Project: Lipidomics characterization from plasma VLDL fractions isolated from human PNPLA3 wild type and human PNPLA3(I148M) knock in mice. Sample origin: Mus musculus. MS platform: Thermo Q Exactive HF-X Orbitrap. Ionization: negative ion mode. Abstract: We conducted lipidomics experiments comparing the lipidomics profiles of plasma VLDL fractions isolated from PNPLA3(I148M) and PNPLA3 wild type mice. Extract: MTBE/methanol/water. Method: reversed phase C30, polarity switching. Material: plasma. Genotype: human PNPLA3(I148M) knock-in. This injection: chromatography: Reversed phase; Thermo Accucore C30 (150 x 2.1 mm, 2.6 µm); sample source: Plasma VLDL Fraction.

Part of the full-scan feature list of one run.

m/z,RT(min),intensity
548.8828,4.14,5.3e4
226.9656,4.15,8.0e4
522.9103,4.15,7.3e4
356.9142,4.15,5.9e4
668.8421,4.17,5.1e4
294.9540,4.17,5.0e4
303.9139,4.20,7.1e4
248.8310,4.21,5.8e4
301.5256,4.21,5.0e4
235.9188,4.23,7.0e4
248.9427,4.24,2.2e5
616.8703,4.24,7.0e4
284.9429,4.27,5.9e4
243.0606,4.29,6.5e4
226.8007,4.29,5.7e4
338.2708,4.30,2.0e5
262.9896,4.30,5.5e4
356.8881,4.32,6.1e4
638.8128,4.32,5.9e4
576.8826,4.33,8.9e4
590.8982,4.35,6.8e4
490.8587,4.35,6.2e4
248.9453,4.38,1.7e5
215.8684,4.38,8.4e4
602.8536,4.38,6.3e4
376.0679,4.38,5.7e4
494.8528,4.38,5.2e4
224.9824,4.39,1.2e5
229.0080,4.39,6.2e4
248.9372,4.45,1.1e5
472.9110,4.45,6.3e4
227.0281,4.45,5.8e4
621.8684,4.47,7.0e4
312.9214,4.47,5.6e4
534.9315,4.48,7.4e4
249.2199,4.48,5.9e4
249.0405,4.50,2.1e5
235.9192,4.50,5.5e4
250.1605,4.51,7.6e4
224.9799,4.53,1.1e5
556.8712,4.53,8.0e4
244.0556,4.53,6.2e4
248.9417,4.54,2.0e5
247.7949,4.54,7.2e4
249.2142,4.56,6.2e4
219.0985,4.56,5.4e4
490.8587,4.57,6.0e4
554.9392,4.57,5.8e4
590.8978,4.57,5.3e4
326.2704,4.59,1.2e5
540.9239,4.60,6.3e4
331.9732,4.60,5.5e4
229.0081,4.60,5.5e4
471.9433,4.60,5.2e4
224.8035,4.63,7.3e4
494.8531,4.65,6.6e4
273.0342,4.67,1.9e5
236.9297,4.67,1.3e5
250.9807,4.67,8.7e4
249.1181,4.67,8.1e4
272.8989,4.72,6.9e4
357.0906,4.72,5.7e4
548.9491,4.78,6.9e4
204.9565,4.78,6.2e4
239.0672,4.79,6.3e4
561.8784,4.81,6.5e4
658.8198,4.82,7.6e4
224.8034,4.82,6.1e4
470.9130,4.82,5.1e4
201.0988,4.84,5.9e4
251.0917,4.84,5.4e4
284.9431,4.84,5.1e4
212.9790,4.85,7.9e4
371.1191,4.87,6.6e4
354.2927,4.88,8.6e4
376.0680,4.88,5.8e4
481.9238,4.88,5.2e4
607.8521,4.91,6.1e4
438.8080,4.91,6.0e4
248.9495,4.94,2.0e5
568.3628,4.94,7.6e4
227.9066,4.96,8.3e4
235.9192,4.96,6.3e4
506.8726,4.96,5.8e4
638.8131,4.97,8.0e4
248.8271,5.00,7.2e4
250.1603,5.02,7.6e4
242.1766,5.02,7.5e4
356.9141,5.02,6.9e4
572.8214,5.02,6.4e4
587.9070,5.02,5.2e4
371.8764,5.03,1.1e5
636.8780,5.03,8.7e4
272.0508,5.03,7.0e4
561.8779,5.03,5.4e4
632.8829,5.03,5.0e4
356.8881,5.05,6.4e4
224.9826,5.06,8.8e4
504.8780,5.06,5.5e4
522.9106,5.11,8.0e4
346.9967,5.11,6.3e4
590.8980,5.12,8.1e4
508.8927,5.14,7.8e4
636.8775,5.14,6.2e4
376.0681,5.14,5.8e4
571.8936,5.14,5.1e4
229.0081,5.15,6.8e4
480.9609,5.15,5.9e4
534.8668,5.15,5.8e4
561.8785,5.16,6.3e4
249.2143,5.18,6.6e4
634.8810,5.21,7.6e4
380.9312,5.22,7.3e4
224.9816,5.24,1.0e5
356.9141,5.24,6.8e4
245.9891,5.24,5.3e4
844.9485,5.25,7.8e4
356.8891,5.25,5.5e4
621.8679,5.27,6.9e4
301.5256,5.27,5.2e4
357.0908,5.28,5.9e4
224.8034,5.30,7.8e4
607.8526,5.30,5.1e4
249.0101,5.31,1.0e5
570.8261,5.31,5.9e4
253.1447,5.31,5.6e4
294.9540,5.31,5.6e4
446.9064,5.34,8.2e4
245.9889,5.37,6.9e4
554.9392,5.37,5.5e4
339.9046,5.39,1.8e5
248.8302,5.39,7.4e4
284.9430,5.39,6.7e4
490.8590,5.39,6.2e4
224.9793,5.42,1.2e5
390.8220,5.42,8.4e4
250.1603,5.42,6.0e4
227.0282,5.42,5.1e4
262.9896,5.43,9.1e4
584.8411,5.43,6.2e4
480.9611,5.45,6.1e4
248.9446,5.49,2.0e5
248.8262,5.49,6.8e4
494.8720,5.49,6.5e4
304.9149,5.49,5.6e4
242.1766,5.51,7.6e4
548.9481,5.51,6.8e4
250.9807,5.52,8.1e4
249.9634,5.52,7.1e4
235.9192,5.52,6.3e4
542.8536,5.52,6.1e4
236.9296,5.54,1.6e5
362.8762,5.54,1.5e5
227.9066,5.54,7.8e4
222.8976,5.54,5.6e4
359.9030,5.55,5.9e4
494.8523,5.57,5.4e4
590.8978,5.60,7.6e4
248.9494,5.61,1.7e5
248.8300,5.61,8.4e4
658.8201,5.62,9.3e4
556.8711,5.65,8.1e4
508.8930,5.65,7.6e4
331.9733,5.67,8.3e4
460.8920,5.67,6.9e4
514.8942,5.67,5.4e4
248.7304,5.68,1.1e5
249.2139,5.68,6.9e4
229.0082,5.70,6.3e4
394.8913,5.70,5.8e4
247.7949,5.70,5.2e4
668.8411,5.73,6.9e4
572.8221,5.73,6.6e4
249.1169,5.74,8.1e4
226.9656,5.74,7.6e4
227.9066,5.74,6.9e4
481.9236,5.76,5.2e4
632.8829,5.77,6.0e4
506.8722,5.79,7.7e4
262.9896,5.79,5.5e4
227.0280,5.80,5.2e4
490.8590,5.83,7.0e4
250.1601,5.83,5.8e4
600.9189,5.85,5.9e4
634.8808,5.86,8.1e4
251.0918,5.88,6.3e4
272.0509,5.88,5.4e4
325.1844,5.89,7.1e4
249.2141,5.91,9.1e4
584.8409,5.91,6.4e4
371.1190,5.94,7.7e4
356.8884,5.94,6.4e4
225.7955,5.94,6.2e4
249.0067,5.95,2.0e5
244.0554,5.95,7.4e4
242.1766,5.98,6.1e4
248.9393,6.00,1.8e5
534.8668,6.00,6.2e4
224.9765,6.03,1.2e5
285.9092,6.03,6.2e4
